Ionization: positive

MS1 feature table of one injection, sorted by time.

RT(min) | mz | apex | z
10.36 | 142.991 | 2.4e1 | -
10.36 | 184.924 | 2.1e1 | -
10.36 | 245.879 | 2.0e1 | -
10.36 | 376.305 | 1.6e1 | -
10.36 | 145.926 | 1.1e1 | -
10.36 | 155.974 | 1.0e1 | -
10.36 | 102.006 | 8.1e0 | -
10.36 | 100.339 | 6.8e0 | -
10.37 | 186.924 | 1.8e1 | -
10.39 | 241.885 | 2.5e1 | -
10.39 | 100.229 | 1.2e1 | -
10.39 | 109.513 | 9.1e0 | -
10.39 | 179.069 | 8.3e0 | -
10.41 | 149.931 | 2.4e1 | -
10.41 | 189.923 | 1.3e1 | -
10.41 | 111.968 | 9.1e0 | -
10.41 | 100.122 | 5.1e0 | -
10.42 | 174.958 | 9.4e0 | -
10.46 | 184.926 | 2.2e1 | -
10.46 | 126.968 | 1.8e1 | -
10.46 | 153.126 | 1.5e1 | -
10.46 | 158.004 | 1.1e1 | -
10.46 | 303.875 | 8.1e0 | -
10.49 | 187.922 | 3.1e1 | -
10.49 | 153.960 | 2.2e1 | -
10.49 | 100.412 | 1.0e1 | -
10.49 | 211.426 | 8.7e0 | -
10.51 | 281.046 | 1.3e1 | -
10.51 | 100.573 | 7.1e0 | -
10.53 | 185.921 | 2.6e1 | -
10.53 | 313.903 | 1.6e1 | -
10.53 | 103.965 | 1.2e1 | -
10.53 | 294.869 | 6.1e0 | -
10.54 | 111.520 | 3.1e1 | -
10.54 | 112.515 | 2.0e1 | -
10.54 | 102.508 | 1.9e1 | -
10.54 | 113.016 | 1.8e1 | -
10.54 | 306.883 | 1.5e1 | -
10.54 | 111.971 | 1.3e1 | -
10.56 | 245.881 | 1.9e1 | -
10.56 | 106.516 | 8.1e0 | -
10.56 | 108.903 | 7.1e0 | -
10.58 | 182.962 | 2.8e1 | -
10.58 | 149.936 | 2.1e1 | -
10.58 | 267.893 | 1.5e1 | -
10.58 | 109.967 | 1.3e1 | -
10.58 | 128.029 | 1.1e1 | -
10.59 | 354.281 | 2.9e1 | -
10.61 | 142.991 | 3.2e1 | -
10.61 | 178.989 | 2.0e1 | -
10.61 | 114.966 | 1.9e1 | -
10.63 | 187.924 | 2.9e1 | -
10.63 | 174.965 | 1.0e1 | -
10.64 | 183.918 | 1.0e1 | -
10.66 | 128.954 | 1.9e1 | -
10.68 | 389.829 | 7.1e0 | -
10.70 | 119.958 | 2.0e1 | -
10.70 | 260.886 | 8.1e0 | -
10.70 | 371.315 | 8.1e0 | -
10.71 | 112.960 | 1.9e1 | -
10.71 | 153.127 | 1.4e1 | -
10.71 | 242.885 | 1.2e1 | -
10.71 | 103.961 | 1.1e1 | -
10.71 | 128.031 | 1.1e1 | -
10.71 | 195.992 | 6.7e0 | -
10.71 | 179.992 | 5.1e0 | -
10.71 | 106.521 | 5.1e0 | -
10.73 | 185.925 | 2.5e1 | -
10.73 | 189.928 | 2.0e1 | -
10.73 | 258.889 | 1.7e1 | -
10.75 | 133.931 | 1.1e1 | -
10.75 | 110.973 | 7.3e0 | -
10.75 | 400.773 | 4.1e0 | -
10.76 | 100.956 | 2.2e1 | -
10.78 | 306.892 | 1.5e1 | -
10.78 | 284.907 | 1.4e1 | -
10.78 | 112.514 | 6.4e0 | -
10.80 | 171.149 | 1.2e1 | -
10.80 | 242.880 | 1.0e1 | -
10.80 | 106.909 | 8.1e0 | -
10.80 | 110.020 | 5.1e0 | -
10.80 | 170.093 | 5.1e0 | -
10.80 | 135.931 | 5.1e0 | -
10.80 | 111.114 | 4.1e0 | -
10.80 | 105.962 | 3.0e0 | -
10.81 | 142.962 | 1.6e1 | -
10.81 | 130.964 | 1.4e1 | -
10.81 | 250.864 | 1.3e1 | -
10.81 | 101.216 | 9.1e0 | -
10.81 | 266.881 | 7.1e0 | -
10.83 | 142.991 | 2.2e1 | -
10.83 | 245.875 | 2.1e1 | -
10.83 | 113.014 | 1.1e1 | -
10.83 | 102.008 | 1.0e1 | -
10.83 | 161.967 | 8.1e0 | -
10.83 | 223.055 | 6.1e0 | -
10.85 | 100.960 | 2.6e1 | -
10.85 | 188.977 | 8.1e0 | -
10.85 | 165.981 | 6.1e0 | -
10.85 | 100.907 | 6.1e0 | -
10.87 | 183.920 | 1.5e1 | -
10.88 | 187.924 | 3.2e1 | -
10.88 | 297.076 | 2.2e1 | -
10.88 | 236.938 | 6.3e0 | -
10.90 | 154.965 | 2.4e1 | -
10.90 | 101.070 | 2.1e1 | -
10.90 | 149.026 | 1.4e1 | -
10.90 | 146.959 | 8.1e0 | -
10.92 | 185.919 | 2.5e1 | -
10.92 | 102.504 | 2.0e1 | -
10.93 | 111.968 | 1.0e1 | -
10.95 | 250.859 | 1.7e1 | -
10.95 | 112.517 | 1.0e1 | -
10.95 | 100.405 | 6.1e0 | -
10.95 | 281.245 | 6.1e0 | -
10.97 | 124.958 | 1.6e1 | -
10.97 | 181.922 | 1.6e1 | -
10.97 | 178.989 | 1.1e1 | -
10.97 | 110.976 | 1.0e1 | -
10.98 | 293.971 | 2.9e1 | -
10.98 | 135.971 | 2.3e1 | -
10.98 | 291.977 | 5.2e0 | -
11.00 | 195.997 | 7.1e0 | -
11.02 | 245.877 | 2.1e1 | -
11.02 | 184.925 | 2.1e1 | -
11.02 | 101.403 | 4.2e0 | -
11.04 | 112.956 | 2.4e1 | -
11.04 | 102.952 | 1.2e1 | -
11.04 | 102.091 | 1.2e1 | -
11.05 | 121.955 | 4.1e0 | -
11.07 | 119.958 | 2.1e1 | -
11.09 | 144.963 | 1.1e1 | -
11.09 | 304.847 | 1.0e1 | -
11.10 | 135.970 | 2.6e1 | -
11.10 | 142.991 | 2.5e1 | -
11.10 | 153.960 | 1.6e1 | -
11.10 | 281.053 | 1.3e1 | -
11.10 | 211.928 | 9.1e0 | -
11.12 | 183.959 | 1.0e1 | -
11.12 | 108.906 | 8.1e0 | -
11.12 | 100.775 | 5.7e0 | -
11.14 | 128.952 | 1.9e1 | -
11.14 | 128.029 | 9.8e0 | -
11.15 | 291.886 | 1.7e1 | -
11.15 | 109.968 | 1.6e1 | -
11.15 | 161.968 | 1.0e1 | -
11.15 | 171.149 | 8.1e0 | -
11.15 | 296.879 | 6.1e0 | -
11.17 | 183.923 | 1.3e1 | -
11.17 | 153.125 | 1.0e1 | -
11.17 | 126.966 | 1.0e1 | -
11.19 | 154.968 | 2.3e1 | -
11.19 | 245.877 | 2.1e1 | -
11.19 | 174.959 | 8.1e0 | -
11.19 | 133.926 | 6.1e0 | -
11.21 | 306.889 | 1.0e1 | -
11.22 | 135.925 | 6.1e0 | -
11.22 | 101.303 | 4.1e0 | -
11.24 | 153.957 | 1.7e1 | -
11.24 | 116.968 | 1.3e1 | -
11.24 | 732.558 | 4.1e0 | -
11.27 | 179.073 | 8.1e0 | -
11.27 | 103.962 | 8.1e0 | -
11.29 | 185.920 | 2.2e1 | -
11.29 | 108.962 | 1.6e1 | -
11.29 | 172.982 | 8.1e0 | -
11.29 | 391.798 | 6.1e0 | -
11.31 | 181.922 | 1.5e1 | -
11.31 | 267.894 | 1.0e1 | -
11.31 | 155.002 | 8.9e0 | -
11.33 | 160.949 | 7.1e0 | -
11.34 | 182.962 | 2.9e1 | -
11.34 | 189.924 | 1.7e1 | -
11.34 | 149.020 | 1.2e1 | -
11.34 | 297.077 | 1.2e1 | -
11.34 | 174.957 | 1.0e1 | -
11.34 | 285.906 | 6.1e0 | -
11.36 | 109.513 | 1.1e1 | -
11.36 | 158.004 | 1.0e1 | -
11.38 | 102.506 | 1.9e1 | -
11.38 | 281.048 | 1.2e1 | -
11.38 | 286.897 | 9.1e0 | -
11.39 | 154.967 | 2.9e1 | -
11.39 | 256.913 | 1.5e1 | -
11.39 | 128.031 | 8.1e0 | -
11.41 | 125.963 | 2.1e1 | -
11.41 | 250.863 | 1.4e1 | -
11.41 | 130.967 | 1.3e1 | -
11.43 | 142.992 | 2.2e1 | -
11.43 | 100.356 | 1.0e1 | -
11.43 | 100.442 | 8.6e0 | -
11.43 | 135.924 | 6.1e0 | -
11.43 | 195.998 | 6.1e0 | -
11.44 | 147.931 | 1.9e1 | -
11.48 | 149.935 | 2.9e1 | -
11.48 | 108.906 | 1.9e1 | -
11.48 | 133.928 | 1.1e1 | -
11.48 | 109.969 | 1.1e1 | -
11.48 | 151.094 | 4.1e0 | -
11.50 | 153.960 | 1.6e1 | -
